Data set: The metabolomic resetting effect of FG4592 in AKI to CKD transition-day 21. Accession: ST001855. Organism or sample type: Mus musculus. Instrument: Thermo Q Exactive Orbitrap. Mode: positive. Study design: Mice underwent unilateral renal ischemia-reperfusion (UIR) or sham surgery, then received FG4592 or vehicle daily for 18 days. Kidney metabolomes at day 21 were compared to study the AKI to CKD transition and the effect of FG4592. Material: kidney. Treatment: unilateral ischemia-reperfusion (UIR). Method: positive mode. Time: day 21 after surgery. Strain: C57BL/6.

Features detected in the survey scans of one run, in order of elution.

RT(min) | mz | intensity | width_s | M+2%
1.57 | 284.1 | 1.0e6 | 9 | -
1.57 | 154.1 | 8.5e5 | 4 | -
1.57 | 136.1 | 8.0e5 | 9 | -
1.57 | 332.1 | 7.1e5 | 10 | -
1.57 | 142.0 | 6.4e5 | 7 | -
1.57 | 153.0 | 5.8e5 | 6 | -
1.57 | 254.1 | 5.5e5 | 8 | -
1.57 | 199.2 | 5.0e5 | 10 | -
1.57 | 319.1 | 4.7e5 | 6 | -
1.57 | 99.0 | 4.5e5 | 34 | -
1.57 | 93.1 | 3.6e5 | 13 | -
1.57 | 169.1 | 3.1e5 | 15 | -
1.60 | 263.1 | 4.2e6 | 4 | -
1.60 | 114.1 | 4.1e6 | 9 | -
1.60 | 205.1 | 4.0e6 | 4 | -
1.60 | 202.1 | 3.3e6 | 4 | -
1.60 | 173.1 | 2.0e6 | 8 | -
1.60 | 158.1 | 1.9e6 | 5 | -
1.60 | 175.1 | 1.8e6 | 4 | -
1.60 | 136.0 | 1.2e6 | 5 | -
1.60 | 147.1 | 1.0e6 | 6 | -
1.60 | 191.1 | 9.3e5 | 4 | -
1.60 | 139.1 | 7.3e5 | 6 | -
1.60 | 291.2 | 4.8e5 | 5 | -
1.60 | 137.1 | 4.0e5 | 7 | -
1.60 | 348.1 | 3.7e5 | 9 | -
1.62 | 233.2 | 4.0e6 | 4 | -
1.62 | 280.2 | 3.6e6 | 9 | -
1.62 | 118.1 | 2.5e6 | 4 | -
1.62 | 277.2 | 2.3e6 | 5 | -
1.62 | 137.0 | 2.3e6 | 14 | -
1.62 | 252.2 | 1.7e6 | 4 | -
1.62 | 154.1 | 1.5e6 | 4 | -
1.62 | 235.2 | 1.5e6 | 5 | -
1.62 | 274.1 | 1.1e6 | 5 | -
1.62 | 428.1 | 1.1e6 | 4 | -
1.62 | 142.1 | 7.7e5 | 11 | -
1.62 | 111.1 | 7.0e5 | 18 | -
1.62 | 262.1 | 6.9e5 | 5 | -
1.62 | 157.1 | 5.9e5 | 8 | -
1.62 | 157.1 | 5.7e5 | 9 | -
1.62 | 367.2 | 5.0e5 | 8 | -
1.62 | 449.1 | 4.9e5 | 10 | -
1.62 | 231.1 | 4.7e5 | 9 | -
1.62 | 546.2 | 4.7e5 | 8 | -
1.62 | 321.2 | 4.4e5 | 7 | -
1.62 | 779.2 | 2.3e5 | 21 | -
1.64 | 246.1 | 4.1e6 | 12 | -
1.64 | 276.1 | 3.6e6 | 5 | -
1.64 | 214.1 | 2.2e6 | 4 | -
1.64 | 102.1 | 2.0e6 | 14 | -
1.64 | 186.1 | 1.7e6 | 13 | -
1.64 | 433.1 | 1.7e6 | 5 | -
1.64 | 394.2 | 1.7e6 | 4 | -
1.64 | 293.2 | 1.4e6 | 5 | -
1.64 | 222.1 | 1.2e6 | 5 | -
1.64 | 323.2 | 1.2e6 | 5 | -
1.64 | 302.1 | 1.1e6 | 7 | -
1.64 | 163.1 | 1.0e6 | 7 | -
1.64 | 161.1 | 1.0e6 | 6 | -
1.64 | 219.1 | 8.3e5 | 8 | -
1.64 | 415.0 | 8.3e5 | 7 | -
1.64 | 98.1 | 6.9e5 | 16 | -
1.64 | 141.1 | 6.1e5 | 9 | -
1.64 | 99.1 | 4.6e5 | 15 | -
1.64 | 260.1 | 4.2e5 | 8 | -
1.64 | 155.1 | 3.7e5 | 14 | -
1.66 | 128.1 | 3.8e6 | 7 | -
1.66 | 280.1 | 3.6e6 | 7 | -
1.66 | 204.1 | 3.5e6 | 13 | -
1.66 | 215.1 | 2.7e6 | 4 | -
1.66 | 120.1 | 2.2e6 | 6 | -
1.66 | 203.1 | 1.9e6 | 7 | -
1.66 | 205.1 | 1.1e6 | 4 | -
1.66 | 163.1 | 1.1e6 | 8 | -
1.66 | 244.1 | 1.1e6 | 6 | -
1.66 | 303.2 | 8.3e5 | 7 | -
1.66 | 398.1 | 7.2e5 | 7 | -
1.66 | 365.1 | 5.7e5 | 9 | -
1.66 | 202.1 | 5.4e5 | 7 | -
1.66 | 224.1 | 4.9e5 | 8 | -
1.66 | 112.0 | 3.8e5 | 35 | -
1.66 | 247.1 | 3.2e5 | 9 | -
1.66 | 115.1 | 2.9e5 | 11 | -
1.66 | 305.2 | 2.8e5 | 8 | -
1.68 | 244.1 | 3.2e6 | 7 | -
1.68 | 126.0 | 2.2e6 | 17 | -
1.68 | 218.1 | 1.9e6 | 6 | -
1.68 | 150.0 | 1.9e6 | 8 | -
1.68 | 307.2 | 1.7e6 | 4 | -
1.68 | 173.1 | 9.2e5 | 8 | -
1.68 | 114.0 | 8.9e5 | 7 | -
1.68 | 200.1 | 4.9e5 | 13 | -
1.68 | 346.1 | 3.6e5 | 8 | -
1.68 | 161.1 | 3.1e5 | 13 | -
1.68 | 122.1 | 2.3e5 | 17 | -
1.71 | 431.0 | 3.5e6 | 4 | -
1.71 | 281.2 | 2.6e6 | 6 | -
1.71 | 88.0 | 2.4e6 | 6 | -
1.71 | 190.1 | 1.9e6 | 11 | -
1.71 | 298.2 | 1.5e6 | 8 | -
1.71 | 261.2 | 1.4e6 | 6 | -
1.71 | 171.1 | 1.3e6 | 6 | -
1.71 | 158.1 | 1.1e6 | 21 | -
1.71 | 257.1 | 8.6e5 | 8 | -
1.71 | 301.1 | 8.0e5 | 11 | -
1.71 | 182.1 | 7.2e5 | 14 | -
1.71 | 224.1 | 7.0e5 | 8 | -
1.71 | 275.2 | 6.9e5 | 8 | -
1.71 | 94.0 | 6.7e5 | 8 | -
1.71 | 88.0 | 5.2e5 | 11 | -
1.71 | 84.1 | 5.1e5 | 15 | -
1.71 | 171.1 | 4.6e5 | 6 | -
1.71 | 223.1 | 4.4e5 | 34 | -
1.71 | 276.2 | 4.3e5 | 4 | -
1.71 | 98.5 | 4.1e5 | 8 | -
1.71 | 173.0 | 3.6e5 | 14 | -
1.71 | 251.1 | 2.9e5 | 10 | -
1.71 | 255.1 | 2.3e5 | 11 | -
1.73 | 116.1 | 3.4e6 | 6 | -
1.73 | 457.2 | 2.9e6 | 6 | -
1.73 | 252.1 | 1.8e6 | 4 | -
1.73 | 141.1 | 1.5e6 | 9 | -
1.73 | 170.1 | 1.3e6 | 7 | -
1.73 | 198.1 | 1.1e6 | 6 | -
1.73 | 263.1 | 1.1e6 | 8 | -
1.73 | 274.1 | 9.7e5 | 4 | -
1.73 | 216.1 | 7.7e5 | 7 | -
1.73 | 135.0 | 7.2e5 | 6 | -
1.73 | 268.1 | 7.1e5 | 6 | -
1.73 | 228.1 | 7.1e5 | 11 | -
1.73 | 247.2 | 5.8e5 | 6 | -
1.73 | 153.1 | 3.9e5 | 7 | -
1.73 | 202.1 | 3.8e5 | 9 | -
1.73 | 324.2 | 3.6e5 | 6 | -
1.75 | 174.1 | 2.5e6 | 6 | -
1.75 | 137.0 | 2.4e6 | 10 | -
1.75 | 159.1 | 2.1e6 | 6 | -
1.75 | 101.1 | 1.7e6 | 9 | -
1.75 | 359.2 | 1.3e6 | 4 | -
1.75 | 229.6 | 7.9e5 | 7 | -
1.75 | 129.1 | 5.1e5 | 9 | -
1.75 | 83.1 | 4.6e5 | 29 | -
1.75 | 206.1 | 3.1e5 | 21 | -
1.75 | 392.3 | 2.7e5 | 40 | -
1.78 | 157.1 | 3.7e6 | 5 | -
1.78 | 292.1 | 3.7e6 | 5 | -
1.78 | 175.1 | 3.3e6 | 5 | 17
1.78 | 173.1 | 2.6e6 | 5 | -
1.78 | 114.1 | 1.6e6 | 14 | -
1.78 | 164.0 | 1.3e6 | 5 | -
1.78 | 126.0 | 1.2e6 | 14 | -
1.78 | 206.1 | 1.2e6 | 5 | -
1.78 | 292.1 | 1.2e6 | 5 | -
1.78 | 198.1 | 1.0e6 | 6 | -
1.78 | 234.1 | 7.7e5 | 4 | -
1.78 | 274.1 | 5.8e5 | 4 | -
1.78 | 195.1 | 3.9e5 | 13 | -
1.78 | 274.1 | 3.7e5 | 11 | -
1.78 | 122.1 | 2.3e5 | 17 | -
1.78 | 122.1 | 2.2e5 | 51 | -
1.80 | 259.1 | 3.0e6 | 4 | -
1.80 | 174.1 | 2.4e6 | 6 | -
1.80 | 141.1 | 2.2e6 | 6 | -
1.80 | 148.1 | 2.1e6 | 4 | -
1.80 | 130.1 | 2.1e6 | 7 | -
1.80 | 128.1 | 2.0e6 | 8 | -
1.80 | 160.1 | 1.8e6 | 7 | -
1.80 | 146.0 | 1.7e6 | 6 | -
1.80 | 148.0 | 1.6e6 | 7 | -
1.80 | 300.1 | 1.2e6 | 4 | -
1.80 | 202.1 | 1.1e6 | 7 | -
1.80 | 143.0 | 1.1e6 | 8 | -
1.80 | 143.1 | 1.1e6 | 10 | -
1.80 | 223.0 | 1.0e6 | 7 | -
1.80 | 200.1 | 9.7e5 | 10 | -
1.80 | 320.1 | 8.3e5 | 6 | -
1.80 | 228.1 | 7.2e5 | 4 | -
1.80 | 114.1 | 7.1e5 | 11 | -
1.80 | 289.1 | 6.4e5 | 6 | -
1.80 | 214.1 | 5.8e5 | 6 | -
1.80 | 241.0 | 5.8e5 | 6 | -
1.80 | 111.1 | 5.3e5 | 16 | -
1.80 | 180.1 | 4.9e5 | 30 | -
1.80 | 129.1 | 4.5e5 | 30 | -
1.80 | 93.1 | 4.0e5 | 25 | -
1.80 | 125.1 | 3.9e5 | 7 | -
1.80 | 212.1 | 3.6e5 | 7 | -
1.80 | 212.1 | 2.9e5 | 6 | -
1.80 | 258.1 | 2.5e5 | 4 | -
1.82 | 249.1 | 3.0e6 | 6 | -
1.82 | 137.0 | 2.2e6 | 6 | -
1.82 | 174.1 | 1.5e6 | 8 | -
1.82 | 291.0 | 1.2e6 | 6 | -
1.82 | 152.1 | 8.9e5 | 7 | -
1.82 | 307.0 | 5.5e5 | 6 | -
1.82 | 212.1 | 4.3e5 | 6 | -
1.82 | 147.0 | 4.0e5 | 23 | -
1.82 | 199.1 | 3.9e5 | 16 | -
1.82 | 168.1 | 3.9e5 | 7 | -
